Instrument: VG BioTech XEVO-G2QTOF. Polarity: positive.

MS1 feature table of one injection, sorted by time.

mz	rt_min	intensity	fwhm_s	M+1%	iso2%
117.934	0.06	4.2e2	1	-	-
182.986	0.09	4.9e2	2	14	-
163.938	0.10	3.2e2	3	-	-
159.964	0.11	3.6e2	3	-	-
135.945	0.11	6.3e2	5	-	-
143.958	0.11	3.7e2	1	-	-
158.003	0.15	4.2e2	1	15	-
159.967	0.15	3.4e2	2	-	-
158.000	0.18	4.3e2	1	-	-
163.939	0.18	5.2e2	2	-	-
182.984	0.19	4.6e2	12	-	-
117.933	0.19	3.3e2	3	-	-
158.003	0.22	3.5e2	1	-	-
159.965	0.23	4.7e2	2	-	-
159.963	0.27	3.7e2	1	-	-
128.953	0.29	5.0e2	0	-	-
159.967	0.31	4.6e2	3	-	-
186.956	0.31	8.7e2	10	10	-
135.945	0.33	7.5e2	7	-	-
158.003	0.38	4.7e2	1	-	-
159.965	0.38	3.7e2	2	-	-
97.966	0.39	3.7e2	1	-	-
182.981	0.39	3.3e2	1	-	-
159.965	0.39	3.4e2	1	-	-
143.960	0.40	3.3e2	1	-	-
158.002	0.44	4.7e2	2	-	-
113.963	0.44	5.7e2	6	-	-
163.938	0.47	4.9e2	1	-	-
158.002	0.47	3.8e2	2	-	-
182.985	0.49	5.2e2	1	-	-
158.005	0.51	3.4e2	1	-	-
143.959	0.51	4.6e2	1	6	-
184.986	0.51	3.4e2	1	-	-
143.958	0.57	3.6e2	1	-	-
182.985	0.58	4.7e2	4	-	-
139.963	0.60	3.5e2	1	-	-
143.959	0.60	3.3e2	1	-	-
113.966	0.61	4.5e2	1	-	-
163.939	0.61	4.0e2	3	-	-
135.945	0.61	6.4e2	7	-	-
163.940	0.65	4.4e2	3	-	-
182.984	0.65	4.0e2	2	-	-
159.969	0.65	3.5e2	1	-	-
159.962	0.66	3.2e2	1	-	-
182.989	0.66	3.6e2	1	-	-
143.957	0.67	3.8e2	2	-	-
118.943	0.67	3.5e2	2	-	-
128.950	0.68	7.1e2	10	-	-
163.941	0.68	3.8e2	0	-	-
157.012	0.71	3.5e2	0	-	-
87.992	0.71	4.2e2	1	-	-
269.954	0.72	6.1e2	1	-	-
243.994	0.72	4.8e2	1	-	-
525.899	0.72	5.1e2	1	-	-
500.905	0.73	4.1e2	1	-	-
314.951	0.73	7.0e2	1	-	-
106.004	0.73	4.7e2	3	-	-
267.015	0.73	3.6e2	3	-	-
584.895	0.73	6.3e2	1	-	-
497.924	0.73	3.5e2	0	-	-
527.905	0.73	3.5e2	1	-	-
356.927	0.73	5.6e2	1	-	-
316.954	0.73	4.7e2	1	-	-
158.009	0.73	4.3e2	2	-	-
452.906	0.73	7.8e2	1	-	-
527.897	0.73	5.4e2	2	-	-
297.942	0.73	4.7e2	2	-	-
272.947	0.73	4.1e2	1	-	-
288.955	0.74	6.9e2	1	-	-
100.024	0.74	4.4e2	3	-	-
498.907	0.74	9.4e2	1	43	-
451.906	0.74	7.5e2	3	-	-
243.997	0.74	7.1e2	1	-	-
243.003	0.74	6.9e2	2	-	-
470.913	0.74	5.6e2	2	-	-
423.951	0.74	3.7e2	2	-	-
160.992	0.74	3.6e2	3	-	-
271.947	0.74	7.1e2	3	-	-
584.907	0.74	6.4e2	1	-	-
107.000	0.74	6.1e2	3	-	-
869.840	0.74	5.7e2	1	-	-
698.875	0.74	4.9e2	2	-	-
414.924	0.74	3.5e2	2	-	-
337.969	0.74	3.5e2	2	-	-
314.955	0.74	8.0e2	2	-	-
271.950	0.74	6.0e2	1	-	-
726.867	0.74	4.7e2	2	-	-
453.905	0.74	4.5e2	1	-	-
240.951	0.74	4.4e2	1	-	-
140.961	0.74	4.0e2	3	-	-
88.990	0.74	9.4e2	4	-	-
227.986	0.74	7.5e2	2	-	-
288.958	0.74	6.8e2	4	-	-
613.881	0.74	6.2e2	1	-	-
186.957	0.74	5.6e2	3	-	-
314.960	0.74	5.2e2	1	-	-
471.912	0.74	3.5e2	1	-	-
610.892	0.75	8.7e2	3	-	-
497.908	0.75	7.2e2	3	-	-
613.891	0.75	7.0e2	3	-	-
298.940	0.75	6.8e2	2	-	-
585.890	0.75	6.2e2	1	51	-
614.887	0.75	6.1e2	2	-	-
157.015	0.75	5.5e2	3	-	-
868.843	0.75	4.7e2	2	68	-
727.868	0.75	4.0e2	1	-	-
870.340	0.75	3.8e2	2	-	-
527.914	0.75	3.5e2	1	-	-
387.923	0.75	3.4e2	2	-	-
94.545	0.75	3.4e2	1	-	-
611.892	0.75	8.5e2	3	-	-
204.970	0.75	8.4e2	3	-	-
287.960	0.75	6.2e2	4	-	-
413.873	0.75	5.2e2	4	-	-
228.968	0.75	5.0e2	3	-	-
113.006	0.75	3.8e2	1	-	-
752.866	0.75	3.5e2	2	-	-
354.933	0.75	9.3e2	3	-	-
219.985	0.75	7.2e2	4	-	-
584.886	0.75	6.9e2	2	-	-
242.953	0.75	3.5e2	2	-	-
525.905	0.75	9.0e2	3	-	-
583.893	0.75	8.4e2	2	-	-
755.864	0.75	5.6e2	2	-	-
113.009	0.75	5.3e2	3	-	-
240.954	0.75	5.3e2	3	-	-
753.868	0.75	4.8e2	2	-	-
499.901	0.75	3.9e2	2	-	-
498.910	0.75	8.6e2	1	53	-
582.889	0.75	8.6e2	2	-	-
314.953	0.75	7.2e2	1	-	-
497.916	0.75	5.9e2	1	-	-
468.913	0.75	5.0e2	2	-	-
423.959	0.75	4.0e2	2	-	-
536.891	0.75	3.6e2	3	-	-
315.954	0.75	3.3e2	4	-	-
643.896	0.76	8.4e2	1	-	-
610.881	0.76	7.8e2	2	-	-
356.933	0.76	7.1e2	3	-	-
243.998	0.76	6.8e2	2	-	-
66.019	0.76	6.8e2	3	-	-
585.901	0.76	6.6e2	2	-	-
242.999	0.76	6.0e2	1	-	-
355.933	0.76	5.8e2	2	-	-
538.888	0.76	5.0e2	1	-	-
337.972	0.76	3.5e2	1	-	-
453.899	0.76	5.4e2	1	-	-
470.922	0.76	4.1e2	1	-	-
123.040	0.76	3.8e2	2	-	-
754.882	0.76	3.6e2	1	-	-
413.922	0.76	7.8e2	3	-	-
582.896	0.76	7.3e2	1	-	-
158.012	0.76	6.0e2	3	-	-
298.944	0.76	5.4e2	2	-	-
107.003	0.76	4.5e2	1	-	-
697.868	0.76	4.1e2	1	-	-
500.908	0.76	3.5e2	3	-	-
254.944	0.76	3.2e2	1	-	-
528.905	0.76	5.0e2	3	-	-
582.908	0.76	4.5e2	1	-	-
586.890	0.76	4.5e2	1	-	-
644.883	0.76	5.0e2	3	-	-
840.851	0.76	4.6e2	2	67	-
297.948	0.76	4.5e2	2	-	-
868.851	0.76	4.2e2	1	-	-
316.950	0.76	5.7e2	2	-	-
868.839	0.76	3.7e2	1	-	-
424.963	0.76	3.3e2	1	-	-
87.993	0.77	6.5e2	1	-	-
186.954	0.77	3.7e2	1	-	-
727.873	0.77	3.4e2	0	-	-
265.014	0.77	7.9e2	1	-	-
314.949	0.77	4.8e2	1	-	-
526.887	0.77	4.4e2	1	-	-
106.006	0.77	4.3e2	1	-	-
413.866	0.77	4.3e2	1	-	-
228.969	0.77	4.0e2	1	-	-
298.937	0.77	3.7e2	1	-	-
452.914	0.77	3.3e2	1	-	-
498.901	0.77	6.5e2	1	-	-
412.910	0.77	4.8e2	1	-	-
243.002	0.78	4.2e2	1	-	-
451.895	0.78	3.9e2	1	-	-
337.967	0.78	3.4e2	1	-	-
146.164	0.78	5.6e2	1	-	-
324.862	0.79	6.3e2	1	-	-
519.810	0.79	5.3e2	1	-	-
436.843	0.79	5.2e2	1	19	-
602.772	0.79	6.2e2	1	-	-
406.822	0.79	6.2e2	1	-	-
686.732	0.79	4.0e2	0	52	62
656.700	0.80	4.0e2	1	-	-
656.709	0.80	9.2e2	1	-	-
742.671	0.80	7.1e2	1	-	-
740.676	0.80	4.8e2	1	-	-
824.621	0.80	3.4e2	1	24	62
656.722	0.80	9.5e2	1	21	-
658.706	0.80	4.9e2	1	-	-
742.683	0.80	3.6e2	2	-	-
492.780	0.80	3.4e2	1	-	-
962.515	0.81	5.7e2	1	-	-
1300.401	0.81	5.2e2	1	-	-
274.872	0.81	6.9e2	2	-	-
1342.383	0.81	3.5e2	1	-	-
979.542	0.81	3.4e2	1	-	-
921.560	0.81	7.7e2	1	-	-
1091.464	0.81	4.3e2	2	-	-
1302.384	0.81	4.8e2	2	-	-
1046.533	0.81	3.4e2	1	-	-
459.774	0.81	8.0e2	2	-	-
1047.508	0.81	7.9e2	1	-	-
1050.506	0.81	5.6e2	1	-	-
965.536	0.81	4.2e2	1	-	-
376.805	0.82	8.4e2	2	-	-
526.761	0.82	5.4e2	1	-	-
1004.511	0.82	4.3e2	1	-	-
1301.397	0.82	3.8e2	2	109	-
923.559	0.82	3.5e2	2	-	-
1133.459	0.82	8.0e2	2	91	-
1385.347	0.82	6.1e2	1	71	32
1257.388	0.82	5.9e2	1	-	-
459.766	0.82	5.4e2	1	-	-
1047.481	0.82	5.4e2	1	-	-
798.621	0.82	3.7e2	1	-	-
1386.372	0.82	4.5e2	1	-	-
1469.289	0.82	3.3e2	1	-	-
1174.937	0.82	3.2e2	1	-	-
1214.437	0.82	5.6e2	1	115	-
920.557	0.82	4.3e2	2	-	-
1092.468	0.82	3.4e2	2	-	-
1468.309	0.82	8.0e2	1	-	-
1173.446	0.82	7.0e2	2	112	93
528.753	0.82	3.9e2	2	-	-
1384.332	0.83	8.7e2	1	-	-
1257.410	0.83	7.4e2	1	88	79
921.550	0.83	7.2e2	2	-	-
545.734	0.83	6.8e2	2	-	-
210.882	0.83	6.5e2	2	-	-
1088.481	0.83	4.9e2	2	102	-
965.552	0.83	4.9e2	1	-	-
1427.335	0.83	4.8e2	1	-	-
1215.412	0.83	7.1e2	1	-	-
1299.383	0.83	6.3e2	1	-	-
1007.529	0.83	5.5e2	1	-	-
1004.525	0.83	5.2e2	1	-	-
1382.360	0.83	5.2e2	1	-	-
1218.425	0.83	4.6e2	2	44	-
1047.525	0.83	4.4e2	1	-	-
798.604	0.83	4.3e2	1	-	-
1173.940	0.83	3.9e2	2	71	-
1343.363	0.83	3.9e2	2	-	-
1088.459	0.83	3.4e2	1	-	-
1302.361	0.83	3.3e2	1	-	-
966.534	0.83	8.1e2	2	-	-
462.761	0.83	7.0e2	1	-	-
879.574	0.83	5.5e2	2	-	-
1341.363	0.83	4.8e2	1	-	-
461.771	0.83	4.1e2	2	-	-
1218.403	0.83	5.4e2	1	-	-
1131.967	0.83	4.1e2	1	82	-
1382.330	0.83	3.8e2	1	-	-
1426.335	0.83	3.7e2	1	-	-
1174.468	0.83	5.2e2	1	-	-
382.088	0.83	4.6e2	1	-	-
526.753	0.84	3.7e2	1	-	-
1216.460	0.84	3.7e2	1	-	-
519.802	0.84	3.5e2	1	-	-
601.767	0.84	8.2e2	1	-	-
211.085	0.84	9.2e2	1	-	-
331.871	0.84	7.4e2	1	-	-
517.805	0.84	6.6e2	1	-	-
583.758	0.84	5.1e2	1	-	-
105.110	0.84	6.3e2	2	-	-
585.768	0.84	3.7e2	1	-	-
499.798	0.84	3.7e2	1	-	-
465.041	0.84	5.9e2	1	-	-
333.890	0.84	3.9e2	0	-	-
198.053	0.85	8.8e2	1	-	-
208.971	0.85	6.7e2	1	-	-
183.959	0.85	4.5e2	1	-	-
390.912	0.85	4.1e2	1	-	-
165.965	0.85	4.3e2	1	-	-
282.819	0.85	4.2e2	1	-	-
112.896	0.85	6.9e2	1	-	-
158.081	0.85	6.8e2	1	-	-
203.052	0.85	3.6e2	1	-	-
321.847	0.85	3.3e2	1	-	-
222.029	0.85	9.4e2	1	-	-
254.020	0.85	5.3e2	0	-	-
192.054	0.85	5.0e2	1	30	-
291.974	0.85	4.9e2	1	-	-
209.956	0.86	9.4e2	1	-	-
106.049	0.86	8.0e2	1	-	-
140.070	0.86	7.8e2	1	-	-
286.140	0.86	7.5e2	1	-	-
133.060	0.86	3.4e2	1	-	-
517.017	0.86	6.2e2	2	-	-
336.948	0.86	5.6e2	1	-	-
125.059	0.86	5.2e2	1	-	-
114.893	0.86	4.2e2	1	-	-
174.131	0.86	3.9e2	1	-	-
297.071	0.86	3.8e2	1	-	-
120.065	0.86	7.7e2	2	-	-
309.060	0.86	7.6e2	1	-	-
220.030	0.86	6.0e2	1	-	-
116.034	0.86	5.9e2	1	-	-
251.041	0.86	3.6e2	1	-	-
88.039	0.86	5.5e2	1	-	-
361.132	0.86	4.4e2	1	-	-
309.053	0.86	3.2e2	1	-	-
310.830	0.86	4.1e2	1	-	-
357.252	0.87	3.8e2	2	-	-
557.104	0.87	3.4e2	1	-	-
186.016	0.87	8.8e2	2	-	-
250.039	0.87	3.9e2	1	-	-
150.062	0.87	3.2e2	1	-	-
298.994	0.87	9.1e2	2	-	-
399.147	0.87	4.1e2	2	-	-
251.035	0.88	5.0e2	1	-	-
134.081	0.88	4.4e2	1	-	-
490.171	0.88	4.6e2	1	30	-
394.983	0.88	3.7e2	2	-	-
357.247	0.88	4.3e2	1	-	-
129.053	0.88	3.9e2	1	-	-
176.088	0.88	3.2e2	1	-	-
143.080	0.89	3.6e2	1	-	-
273.143	0.89	4.8e2	0	-	-
357.026	0.89	7.3e2	3	-	-
298.991	0.89	5.6e2	1	-	-
250.043	0.89	4.3e2	1	-	-
116.073	0.89	3.8e2	1	-	-
251.039	0.89	5.9e2	1	-	-
357.031	0.89	5.5e2	1	-	-
325.116	0.89	3.2e2	2	-	-
273.147	0.90	3.7e2	2	-	-
225.017	0.90	5.1e2	2	-	-
291.048	0.90	5.1e2	2	-	-
456.124	0.90	4.0e2	2	-	-
175.059	0.90	8.6e2	3	-	-
564.218	0.90	4.8e2	1	-	-
250.039	0.90	4.4e2	2	-	-
279.043	0.91	6.2e2	1	-	-
543.137	0.91	3.6e2	1	-	-
149.061	0.91	6.8e2	1	-	-
163.057	0.91	6.5e2	1	-	-
139.039	0.92	4.6e2	1	-	-
298.994	0.92	4.1e2	1	-	-
120.080	0.92	3.7e2	1	-	-
173.021	0.92	9.5e2	3	-	-
564.211	0.92	3.9e2	1	-	-
255.105	0.92	4.2e2	2	-	-
302.027	0.92	3.3e2	1	-	-
69.033	0.92	4.3e2	3	-	-
174.035	0.92	3.8e2	1	-	-
255.109	0.92	3.6e2	1	-	-
353.084	0.93	7.7e2	2	-	-
153.076	0.93	3.2e2	4	-	-
323.074	0.93	6.6e2	2	-	-
429.933	0.93	4.9e2	1	-	-
294.003	0.93	3.4e2	0	-	-
495.019	0.93	8.2e2	1	-	-
174.040	0.93	6.8e2	2	-	-
174.079	0.93	4.2e2	0	-	-
171.113	0.93	3.7e2	3	-	-
558.083	0.94	7.0e2	1	-	-
134.042	0.94	6.0e2	1	-	-
166.086	0.94	5.9e2	2	-	-
544.133	0.94	5.2e2	2	-	-
384.085	0.94	4.8e2	3	-	-
591.995	0.94	4.4e2	1	-	-
186.076	0.94	4.2e2	2	-	-
429.926	0.94	3.8e2	1	-	-
738.140	0.94	5.2e2	1	-	-
337.089	0.94	4.8e2	1	-	-
351.070	0.94	4.1e2	1	-	-
838.132	0.94	3.8e2	1	-	-
738.169	0.94	5.2e2	2	-	-
95.049	0.94	4.9e2	2	-	-
883.254	0.94	4.6e2	1	68	-
494.016	0.94	4.0e2	1	-	-
354.103	0.94	4.0e2	1	-	-
289.092	0.94	8.9e2	3	-	-
128.106	0.94	6.9e2	3	-	-
525.160	0.94	4.5e2	2	-	-
243.028	0.94	3.4e2	1	-	-
99.044	0.94	7.7e2	3	-	-
344.127	0.94	5.5e2	1	-	-
228.050	0.95	7.7e2	1	-	-
525.167	0.95	6.9e2	2	43	-
476.154	0.95	4.2e2	2	-	-
113.023	0.95	4.1e2	1	-	-
146.053	0.95	4.0e2	1	-	-
133.141	0.95	6.4e2	3	-	-
783.201	0.95	6.2e2	1	-	-
271.082	0.95	5.6e2	1	-	-
175.104	0.95	4.9e2	2	-	-
150.077	0.95	4.4e2	1	-	-
205.121	0.95	4.1e2	0	-	-
657.065	0.95	3.4e2	1	-	-
664.129	0.95	3.4e2	3	-	-
